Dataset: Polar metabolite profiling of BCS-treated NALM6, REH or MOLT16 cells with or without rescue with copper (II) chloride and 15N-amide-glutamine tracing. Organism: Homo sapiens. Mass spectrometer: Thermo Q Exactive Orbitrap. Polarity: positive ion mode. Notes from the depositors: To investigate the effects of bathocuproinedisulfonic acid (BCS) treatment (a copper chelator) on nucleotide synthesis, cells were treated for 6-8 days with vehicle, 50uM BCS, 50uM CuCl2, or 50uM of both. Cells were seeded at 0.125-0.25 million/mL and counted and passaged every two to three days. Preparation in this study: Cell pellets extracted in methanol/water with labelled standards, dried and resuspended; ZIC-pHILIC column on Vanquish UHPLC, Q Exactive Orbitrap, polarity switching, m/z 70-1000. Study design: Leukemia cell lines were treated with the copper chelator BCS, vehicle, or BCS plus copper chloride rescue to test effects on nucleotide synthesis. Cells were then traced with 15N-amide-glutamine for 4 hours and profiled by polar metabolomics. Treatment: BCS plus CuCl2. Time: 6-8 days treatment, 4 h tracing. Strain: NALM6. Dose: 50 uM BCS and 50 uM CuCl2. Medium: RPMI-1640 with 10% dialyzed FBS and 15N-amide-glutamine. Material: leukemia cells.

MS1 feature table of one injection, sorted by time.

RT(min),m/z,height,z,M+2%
12.76,709.644,9.0e4,-,-
12.79,424.100,3.6e5,1,-
12.79,407.041,2.0e5,1,-
12.79,464.939,1.3e5,-,-
12.79,617.944,1.1e5,2,-
12.79,706.364,8.9e4,-,-
12.79,206.055,8.2e4,-,-
12.81,402.086,2.0e5,1,-
12.81,304.022,1.2e5,-,-
12.81,320.000,1.1e5,-,-
12.81,483.972,7.4e4,-,-
12.84,333.092,4.5e5,1,-
12.84,369.248,2.3e5,1,-
12.84,485.053,1.9e5,1,-
12.84,463.071,1.3e5,-,-
12.84,321.044,1.0e5,-,-
12.84,397.087,8.7e4,-,-
12.84,343.025,7.9e4,-,-
12.86,480.097,3.5e5,1,-
12.89,116.071,7.0e5,1,-
12.89,115.087,1.8e5,-,-
12.92,334.075,5.9e5,1,-
12.94,406.057,1.7e5,-,-
12.97,511.092,8.3e4,-,-
13.07,162.962,2.9e5,-,-
13.07,446.093,1.8e5,-,-
13.07,184.943,1.3e5,-,-
13.07,536.007,7.7e4,-,-
13.09,253.103,3.1e5,1,-
13.09,180.972,1.2e5,-,-
13.14,339.054,1.2e5,-,-
13.19,570.937,1.3e5,1,-
13.19,243.157,1.1e5,-,-
13.22,380.081,7.1e5,1,-
13.22,345.043,5.1e5,1,-
13.22,401.010,4.0e5,1,-
13.22,589.984,2.9e5,1,16
13.22,386.071,1.1e5,-,-
13.24,523.998,7.1e5,1,23
13.24,548.957,4.8e5,1,21
13.24,111.092,2.5e5,-,-
13.24,566.966,2.1e5,1,-
13.24,586.993,1.5e5,1,33
13.24,565.984,1.3e5,-,-
13.24,563.975,9.0e4,-,-
13.24,171.029,7.7e4,-,-
13.27,545.966,2.7e5,1,40
13.27,407.018,1.3e5,-,-
13.27,155.048,1.0e5,-,-
13.27,317.049,9.9e4,-,-
13.30,347.070,8.6e5,1,-
13.30,377.117,1.2e5,-,-
13.32,369.052,2.2e5,-,-
13.32,710.216,1.6e5,-,-
13.32,368.080,8.5e4,-,-
13.32,399.099,8.1e4,-,-
13.35,144.102,1.4e5,-,-
13.37,161.129,2.7e5,-,-
13.37,520.105,1.0e5,-,-
13.42,457.074,2.6e5,1,-
13.45,621.690,1.0e5,-,-
13.50,366.065,7.6e5,1,-
13.50,371.020,4.7e5,1,-
13.50,331.028,1.4e5,-,-
13.50,393.003,1.3e5,-,-
13.50,348.054,1.2e5,-,-
13.60,443.094,1.0e5,-,-
13.68,188.176,1.9e5,-,-
13.73,172.982,8.8e4,-,-
13.76,234.982,2.0e5,-,-
13.86,994.103,8.5e4,-,-
13.88,347.071,3.1e5,1,-
13.88,993.703,1.2e5,-,-
13.88,993.302,1.0e5,-,-
13.91,382.013,1.8e5,-,-
13.91,710.359,1.6e5,-,-
13.91,474.084,1.4e5,-,-
13.91,464.003,1.3e5,-,-
13.91,993.503,1.1e5,-,-
13.93,380.128,2.7e5,-,-
13.93,621.440,1.6e5,-,-
13.93,425.139,1.3e5,-,-
13.93,621.315,1.0e5,-,-
13.93,828.253,1.0e5,-,-
13.93,710.502,9.3e4,-,-
13.93,129.018,9.0e4,-,-
13.93,128.107,7.9e4,-,-
13.93,986.190,7.8e4,-,-
13.93,401.048,7.7e4,-,-
13.96,276.070,9.0e5,1,-
13.96,194.045,8.7e5,1,-
13.96,286.054,6.6e5,1,-
13.96,246.180,6.2e5,1,-
13.96,212.055,6.1e5,1,-
13.96,258.060,5.0e5,1,-
13.96,687.105,4.6e5,1,-
13.96,660.171,3.2e5,1,-
13.96,73.902,2.7e5,-,-
13.96,385.071,2.2e5,1,-
13.96,681.096,2.2e5,1,-
13.96,240.050,1.9e5,-,-
13.96,555.144,1.6e5,-,-
13.96,441.133,1.6e5,-,-
13.96,84.044,1.6e5,-,-
13.96,422.035,1.5e5,-,-
13.96,709.088,1.3e5,-,-
13.96,400.052,1.2e5,-,-
13.96,442.021,9.6e4,-,-
13.96,339.102,9.3e4,-,-
13.96,73.901,8.5e4,-,-
13.98,476.195,4.0e5,1,-
13.98,388.021,3.2e5,-,-
13.98,709.930,2.2e5,-,-
13.98,468.181,1.6e5,-,-
13.98,176.034,1.5e5,-,-
13.98,129.102,1.1e5,-,-
13.98,166.050,1.0e5,-,-
13.98,621.189,1.0e5,-,-
13.98,222.039,9.4e4,-,-
13.98,138.019,9.0e4,-,-
13.98,426.049,7.9e4,-,-
14.01,407.053,1.3e5,-,-
14.01,190.050,1.2e5,-,-
14.01,403.995,8.3e4,-,-
14.01,828.086,7.4e4,2,-
14.03,154.124,2.1e5,-,-
14.03,90.095,1.3e5,-,-
14.03,993.903,1.1e5,-,-
14.03,84.081,7.6e4,-,-
14.06,137.116,1.2e5,-,-
14.08,136.100,1.3e5,-,-
14.08,348.054,7.4e4,-,-
14.11,709.787,1.5e5,-,-
14.16,199.091,1.4e5,-,-
14.16,177.109,1.4e5,-,-
14.16,403.046,9.2e4,-,-
14.44,828.253,1.0e5,-,-
14.44,709.643,8.4e4,-,-
14.47,70.065,1.9e5,-,-
14.47,371.020,1.5e5,-,-
14.47,621.565,9.1e4,-,-
14.49,366.065,2.2e5,1,-
14.49,349.038,7.9e4,-,-
14.52,355.153,9.7e4,-,-
14.54,175.111,4.3e5,-,-
14.54,116.071,2.3e5,-,-
14.54,710.073,2.0e5,-,-
14.54,177.123,1.9e5,-,-
14.54,185.118,1.5e5,-,-
14.54,185.135,1.2e5,-,-
14.57,130.098,5.7e5,-,-
14.57,253.096,1.3e5,-,-
14.57,235.056,7.6e4,-,-
14.59,197.101,9.3e5,1,-
14.59,158.093,7.7e5,1,-
14.59,175.113,4.5e5,-,-
14.59,175.109,1.7e5,-,-
14.59,219.108,8.9e4,-,-
14.62,184.130,3.1e5,-,-
14.62,70.065,2.7e5,-,-
14.62,167.104,2.1e5,-,-
14.62,327.007,1.4e5,-,-
14.62,251.185,1.0e5,-,-
14.62,75.075,1.0e5,-,-
14.62,186.134,8.6e4,-,-
14.62,242.175,7.9e4,-,-
14.64,184.124,9.0e5,-,-
14.64,176.116,8.3e5,1,-
14.64,175.125,2.3e5,-,-
14.64,138.105,1.8e5,-,-
14.64,229.090,1.4e5,-,-
14.64,187.132,1.0e5,-,-
14.64,157.109,1.0e5,-,-
14.64,175.106,9.9e4,-,-
14.67,219.082,3.9e5,1,-
14.67,207.109,3.3e5,-,-
14.67,185.136,1.6e5,-,-
14.67,238.114,8.3e4,-,-
14.69,175.129,1.7e5,-,-
14.69,185.120,1.6e5,-,-
14.69,179.091,9.0e4,-,-
14.74,184.181,1.0e5,-,-
14.89,521.064,2.0e5,1,-
14.89,157.134,7.4e4,-,-
14.97,143.154,7.3e4,-,-
15.23,142.948,9.7e4,-,-
15.36,218.186,7.7e4,-,-
15.46,403.042,8.8e4,-,-
15.82,429.999,2.2e5,1,-
15.84,434.955,1.4e5,1,-
15.87,456.937,3.9e5,1,8
15.87,478.919,8.2e4,-,-
16.02,315.173,1.2e5,-,-
16.18,396.914,1.0e5,-,-
16.23,207.098,8.5e4,-,-
16.26,391.959,8.2e4,-,-
16.41,798.994,1.2e5,-,-
16.44,113.107,2.8e5,-,-
16.56,236.123,8.7e4,-,-
16.72,382.875,8.3e4,1,-
